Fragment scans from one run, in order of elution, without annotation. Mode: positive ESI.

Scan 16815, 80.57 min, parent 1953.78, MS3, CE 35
1887.2444 999
1873.0613 391
1933.6125 319
1898.6189 283
1923.4707 218
1931.4922 208
1939.4404 198
1946.9373 185
1852.1475 180
1946.0251 160
1885.8779 133
1920.8882 114
1938.3040 104
1912.3406 98
1900.6570 95
1951.7168 89
1919.9783 88
1918.0461 85
1915.7336 81
1942.2166 75
1925.1174 73
1937.5981 72

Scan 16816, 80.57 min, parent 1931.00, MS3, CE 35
1891.7546 999
1898.4158 717
1837.0310 634
1837.7810 553
1900.3369 464
1811.0957 336
1819.8843 263
1801.3096 255
1834.2874 252
1769.4956 251
1791.3706 240
1820.9204 226
1919.8069 207
1788.8330 185
1909.3079 157
1717.0979 120
1809.1790 119
1541.1360 115
1816.1790 113
1924.1763 98
1845.6479 93
1826.8704 92

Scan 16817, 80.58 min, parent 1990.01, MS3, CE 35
1971.5408 999
1960.6951 560
1973.6594 235
1943.2244 221
1882.8765 189
1954.4753 171
1943.9685 123
1980.4392 103
1940.2092 83
1967.6125 82
1958.5930 80
1942.4958 71
1955.2363 67
1918.3560 57
1933.1541 47
1970.1001 40
1842.8955 40
1981.4800 37

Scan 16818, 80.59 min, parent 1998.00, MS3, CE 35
1993.7981 999
1980.7478 511
1970.1799 473
1974.5676 429
1983.2864 398
1986.1238 326
1964.1106 200
1995.2844 191
1878.8342 179
1961.8196 154
1966.2241 152
1926.0383 145
1996.0969 143
1857.3108 119
1990.2412 103
1977.0276 82
1943.6672 78
1919.3684 61
1988.6125 53
1942.7202 51
1914.0911 49
1948.9788 48

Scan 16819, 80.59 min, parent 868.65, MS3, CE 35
802.6354 999
832.5934 713
850.6307 344
814.5874 43

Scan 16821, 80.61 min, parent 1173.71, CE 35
1155.4738 999
1022.2689 207
1028.2841 153
1120.3721 123
1110.2305 114
960.1169 112
662.1848 77
1126.1223 76
836.6787 44

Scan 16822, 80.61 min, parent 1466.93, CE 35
463.1559 999
1395.6946 999
1426.8746 831
1449.1116 672
1326.3776 323
1416.9370 244
563.8347 207

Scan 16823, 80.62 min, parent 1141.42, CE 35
1122.9497 999
1123.9684 279
1117.4449 240
1119.4277 233
888.0472 231
1125.6523 150
808.2016 106
1031.6018 98
1120.4033 82
974.2906 79
761.6320 75
946.4949 53
1105.3094 50
962.3108 43
1124.6554 35
719.3019 30

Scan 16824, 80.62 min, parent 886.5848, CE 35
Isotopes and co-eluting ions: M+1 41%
868.5760 999
832.6138 167
802.7410 163
850.6207 153

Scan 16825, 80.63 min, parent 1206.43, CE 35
1158.5068 999
1187.7941 586
1182.4497 385
1181.1565 318
1186.1805 185
1082.8206 157
1119.3010 146
1076.5864 108
1070.0342 96
1169.4530 84
1184.8770 59
565.3983 42
1094.8562 40
935.8911 37
886.7822 37
548.4442 36
1188.8163 35
732.4188 33

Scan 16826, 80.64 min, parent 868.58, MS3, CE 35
802.7125 999
832.7094 742
850.7115 294
814.8300 81
832.1048 54
784.8426 40

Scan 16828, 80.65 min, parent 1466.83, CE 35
407.9685 999
858.5305 754
539.9114 606
1395.9739 477
1448.6309 434
749.8206 219

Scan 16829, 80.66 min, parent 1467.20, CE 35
1104.0950 999
1063.2655 859
930.3369 850
1410.2642 779

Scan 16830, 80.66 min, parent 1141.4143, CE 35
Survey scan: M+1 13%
1123.0375 999
891.3405 218
1070.1169 157
1093.8506 125
1123.6383 109
564.9916 100
749.2221 83
901.3733 67
777.2142 65

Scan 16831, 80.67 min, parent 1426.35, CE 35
1255.9377 999
479.6297 464

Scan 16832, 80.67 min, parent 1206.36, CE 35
1187.7573 999
1158.6208 650
1005.0902 339
1011.0082 310
1002.4513 242
1070.2006 235
1028.2847 206
816.2108 145
1082.2317 125
1188.4724 91
636.2452 82
416.7864 56
484.3006 56

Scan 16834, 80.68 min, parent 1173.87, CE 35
1155.3813 999
999.3369 360
1028.4071 324
1129.9235 268
1126.1239 235
1047.3091 154
954.4525 134
1156.9771 123
779.5552 118
844.8477 109
898.3959 107
1022.2379 105
1125.5032 83
966.3640 67
1018.7939 64
883.2926 47
1166.0452 43
731.4016 36
1029.9077 34

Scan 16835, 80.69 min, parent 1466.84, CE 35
998.6682 999
1448.6704 444
1190.3539 359

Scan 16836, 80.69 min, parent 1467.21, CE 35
1317.9435 999
863.6642 596
1425.4274 227

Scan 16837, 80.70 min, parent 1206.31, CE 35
1158.6748 999
1187.9915 635
1182.2915 585
1184.2739 438
400.2097 400
867.8816 391
1176.8618 290
1058.0536 252
1088.7629 230
1189.4764 212
1145.8162 211
1147.1688 196
1008.1656 186
955.2230 176
728.5332 165
922.6718 137
1078.7253 100
530.3143 88
1174.0852 69
1076.2736 52
547.7968 51
1143.8507 42

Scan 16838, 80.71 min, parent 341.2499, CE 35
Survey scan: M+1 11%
323.2803 999
247.1973 81
305.0970 51

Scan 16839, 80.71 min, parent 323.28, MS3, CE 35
305.2964 999
247.1566 305
245.3464 288
183.0619 269
281.1121 221
168.9856 205
135.0176 139
253.1609 139
205.1353 131
149.0403 110
287.3148 105
239.2722 90
295.1783 88
121.0168 88
277.3080 87
185.2314 87
197.2232 85
157.0786 85
267.1553 83
143.0514 77
203.0019 76
189.1216 74

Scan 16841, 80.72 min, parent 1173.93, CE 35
1155.5549 999
1028.5297 579
632.5132 438
898.8728 343
960.1943 302
1022.6873 257
1142.5642 222
902.6152 203
999.3655 203
1124.1465 199
1122.4619 175
1052.3597 168
400.4337 133
1157.6285 106
1016.6013 73
1152.2593 59
450.1567 49

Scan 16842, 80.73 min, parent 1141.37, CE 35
1123.4299 999
1093.4558 774
1117.3445 684
974.4446 516
1127.7670 279
1096.6572 159
1075.0961 153
647.1606 145
890.2377 107
795.4544 55

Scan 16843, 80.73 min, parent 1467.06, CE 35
1401.0076 999
1313.8484 729
1450.0813 210
874.7207 129
943.8851 123
803.9745 87

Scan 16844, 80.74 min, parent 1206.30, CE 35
1158.3754 999
1187.8752 993
835.7812 589
928.4019 471
1188.4916 326
775.3973 225
1102.1843 189
714.8699 81

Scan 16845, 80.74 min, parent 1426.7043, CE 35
1409.6455 999
999.8624 911
1172.4722 672
947.6943 600
1226.8182 395

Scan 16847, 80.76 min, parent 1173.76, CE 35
1142.3137 999
956.7811 958
1155.5107 890
917.2477 676
909.1028 675
999.6158 430
922.5446 319
837.6968 268
968.4966 236
579.3405 186
583.8417 173
1126.0146 167
490.1159 150
879.5786 96
814.7808 68
1010.2981 55

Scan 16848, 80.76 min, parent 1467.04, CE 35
1260.8118 999
842.5836 500
423.5250 439
1067.3644 388

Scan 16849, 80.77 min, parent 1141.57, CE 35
1123.1411 999
1093.8418 945
1130.8005 219
962.7485 132
1117.5757 123
945.2842 122
774.2374 112
1128.7542 103
840.5079 93
1088.0773 53
749.3172 49
933.5326 43
1015.4392 37
336.3123 34

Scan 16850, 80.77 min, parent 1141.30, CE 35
1093.6740 999
1119.5743 563
958.0614 429
1124.0807 316
1121.6167 143
569.3757 140
1123.2266 131
875.8085 116
1094.2977 111
863.6447 66
1095.5304 65
927.7762 48
624.2989 48

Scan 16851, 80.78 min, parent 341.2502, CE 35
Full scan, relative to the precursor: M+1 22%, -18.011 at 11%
323.2606 999
146.9794 43

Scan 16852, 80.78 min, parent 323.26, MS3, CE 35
305.2874 999
209.1361 511
245.3859 441
247.2791 427
219.1851 413
120.8854 352
287.5539 309
207.2424 252
295.1462 248
279.6727 237
135.2973 214
123.1572 210
184.9724 190
291.1550 165
173.1804 156
156.8269 131
164.8836 107
235.1566 107
118.9842 103
107.1131 88
223.3728 83
259.1506 78

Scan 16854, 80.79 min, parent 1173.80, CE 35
1155.5126 999
1129.8362 117
999.3066 109
1109.8308 107
521.4166 106
1083.7031 88
373.4453 87
1156.4517 71
1114.5725 56

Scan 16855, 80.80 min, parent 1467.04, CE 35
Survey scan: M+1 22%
690.4604 999
686.6138 937
954.9142 784
1127.2018 656

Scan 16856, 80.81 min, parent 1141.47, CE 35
1123.0466 999
1093.5271 294
956.0693 240
1065.3556 230
1113.5481 215
1123.6812 203
894.2777 185
1100.9211 160
751.4830 158
974.3248 143
907.5913 137
900.4600 131
1128.7954 123
1028.4056 95
1058.9326 90
1096.3291 86
749.4428 85
945.1879 73
1095.4982 69
811.9129 67
1124.5039 53
864.5106 46

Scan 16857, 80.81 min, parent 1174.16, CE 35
1155.6506 999
1126.1487 144
1156.5015 95
1029.7375 67
936.3259 63
1010.3909 60
954.8688 58
1146.4565 55
1073.8544 41
1016.5260 39
1117.9968 38
1149.8094 37
1152.0950 34
942.4713 34
1028.4131 33
1023.2323 32

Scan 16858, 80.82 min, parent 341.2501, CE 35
323.3218 999
247.2298 46

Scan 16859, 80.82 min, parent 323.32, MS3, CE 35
305.2487 999
295.1320 210
247.1464 206
175.1886 204
235.1097 197
197.1338 143
183.0314 117
134.8633 115
303.3521 109
290.9892 107
149.1576 100
169.0527 98
110.9914 97
209.2335 97
145.0464 86
267.0461 85
164.9736 83
119.2527 78
285.2236 71
109.1515 67
143.0664 65
294.4374 60

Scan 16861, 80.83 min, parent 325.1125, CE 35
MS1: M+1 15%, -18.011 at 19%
268.1441 999
269.2491 424
288.9796 408
307.1263 153
271.1291 86
288.3541 77
259.1173 48
162.8801 47
253.0051 35
212.1017 32

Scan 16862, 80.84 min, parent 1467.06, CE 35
945.6947 999
1245.9890 767

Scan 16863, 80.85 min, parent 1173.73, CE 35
1126.1877 999
1155.5824 662
916.3994 547
1140.3778 411
660.5753 365
871.5181 204
1118.8303 91
749.0067 66

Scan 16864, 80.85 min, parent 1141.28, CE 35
1123.1479 999
1078.9364 468
1104.1643 229
906.3679 200
840.5469 183
869.4984 179
1118.5194 132
636.3494 82
721.9294 56
845.8092 53
1111.6581 50
987.1506 50

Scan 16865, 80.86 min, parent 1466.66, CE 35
409.9805 999

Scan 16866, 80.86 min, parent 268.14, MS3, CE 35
212.1284 999
252.1611 112

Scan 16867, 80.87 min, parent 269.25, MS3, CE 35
213.0400 999
212.0115 195
253.3098 63

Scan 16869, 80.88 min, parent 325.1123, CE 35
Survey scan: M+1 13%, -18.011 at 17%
269.3104 999
289.0012 745
268.1703 711
307.1142 264
258.9150 142
162.8736 98
223.2469 93
271.0237 79
171.1393 75
287.7191 60
213.0690 52
293.2316 51
152.9656 38
231.2437 38
279.1230 37
128.9237 34
246.8490 30

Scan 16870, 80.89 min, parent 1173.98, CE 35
1155.5533 999
1126.0504 321
1151.7939 182
1153.2959 134
951.0413 115
1105.9351 104
999.3015 95
960.8947 89
547.0978 81
960.2554 80
942.4956 78
749.3573 66
1071.1497 57
1022.6561 57
626.5276 57
1152.4983 54
1015.2407 54
927.0892 53
1029.2374 50
933.7559 50
975.4631 42
992.9680 41

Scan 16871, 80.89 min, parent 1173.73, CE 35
983.7928 999
1022.2806 570
1153.5725 509
960.4916 450
1138.9680 421
1155.6608 418
1016.4255 395
1073.2217 377
1060.5747 280
404.2393 213
1160.2383 208
1156.2959 201
1020.8940 193
1157.7576 148
951.0660 116
867.5785 67

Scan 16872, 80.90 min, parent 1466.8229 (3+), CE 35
1986.2360 999
1970.7570 861
1998.3298 224
1999.5414 211
1968.1317 187
1975.6566 182
1979.4276 162
1981.9701 153
1955.0123 142
1907.6185 127
1994.2765 124
1984.1628 120
1973.9081 120
1956.4679 101
1917.2430 100
1899.1603 85
1944.2321 75
1942.8368 69
1988.7260 56
1980.9762 55
1989.6550 52
1984.8722 49

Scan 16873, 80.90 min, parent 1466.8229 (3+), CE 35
1969.0382 999
1975.6008 367
1884.6218 359
1973.7308 337
1988.3187 262
1977.0897 237
1980.6741 203
1967.1184 173
1871.7250 173
1866.6759 168
1997.4935 163
1936.0978 141
1959.4860 133
1999.0652 127
1991.9296 121
1831.5330 112
1964.6395 95
1915.7029 91
1882.8572 79
1906.1290 79
1946.0009 74
1985.5715 73

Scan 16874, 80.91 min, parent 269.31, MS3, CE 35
212.9912 999
252.7046 66

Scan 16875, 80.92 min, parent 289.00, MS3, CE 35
253.1059 999
243.1927 547
271.1479 366
241.2089 244
203.0454 194
207.0504 121
91.7097 109
164.7529 94
126.8897 85
261.0592 43

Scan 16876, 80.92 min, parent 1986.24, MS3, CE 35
1965.6375 999
1902.0664 216
1974.6375 189
1969.3545 163
1953.3887 130
1975.6174 130
1980.4705 115
1976.5850 114
1977.2090 114
1918.2532 83
1984.4246 81
1936.9287 67
1942.3372 34
1944.8831 33

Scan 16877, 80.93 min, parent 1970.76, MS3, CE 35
1935.0591 999
1917.9817 682
1950.9102 622
1919.5945 233
1954.7634 171
1924.7302 142
1807.1016 127
1955.7859 117
1965.3811 112
1887.7493 110
1875.1006 99
1936.8083 88
1899.0608 82
1908.7058 58
1951.6562 56
1847.2615 53
1967.9932 49
1906.4265 46
1966.7141 46
1922.7673 45
1918.6047 43
1825.8564 42

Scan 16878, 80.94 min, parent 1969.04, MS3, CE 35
1955.0876 999
1917.7429 297
1936.2468 274
1950.9734 260
1949.9426 229
1887.1829 207
1963.7800 161
1901.2979 100
1961.7141 89
1946.6760 81
1952.9568 76
1924.7332 74
1966.9312 52
1793.5845 38
1925.5657 36
1948.4736 35
1881.5244 35

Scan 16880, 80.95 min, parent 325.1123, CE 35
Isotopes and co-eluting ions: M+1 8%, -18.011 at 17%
268.1383 999
288.8675 647
269.1764 448
307.2483 196
271.1023 178
162.9394 83
212.1022 33

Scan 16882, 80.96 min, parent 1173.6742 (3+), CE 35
1976.1644 999
1988.2894 607
1962.1750 580
1990.9208 480
1155.7566 445
1407.6044 441
1993.8629 412
1875.3800 391
1991.8707 341
1994.5818 257
1992.5387 248
1307.6901 207
1978.1403 205
1985.5099 205
1979.4664 134
1984.2327 133
1899.8177 115
1986.6473 107
1279.2646 103
1817.8109 99
1896.2123 98
1028.5510 94

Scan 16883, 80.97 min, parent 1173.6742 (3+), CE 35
1975.3000 999
1976.5802 547
1930.8010 347
1987.0491 332
1874.8601 268
1929.3065 241
1407.1818 234
1988.0857 191
1944.8387 180
1998.4320 175
1944.2083 165
1903.2533 159
1895.4379 150
1970.2825 148
1971.8812 147
1970.9581 127
1967.2594 125
1999.8132 125
1965.4905 123
1963.7083 95
1900.8900 94
1940.1215 86

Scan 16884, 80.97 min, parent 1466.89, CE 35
1418.5116 999
827.8701 780
740.2423 676
737.4046 592
1422.7567 497

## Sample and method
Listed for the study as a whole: food metagenome, blank sample
Acquired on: LTQ-FT (Thermo Fisher Scientific)
This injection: organism: food metagenome; food: Honey
Project: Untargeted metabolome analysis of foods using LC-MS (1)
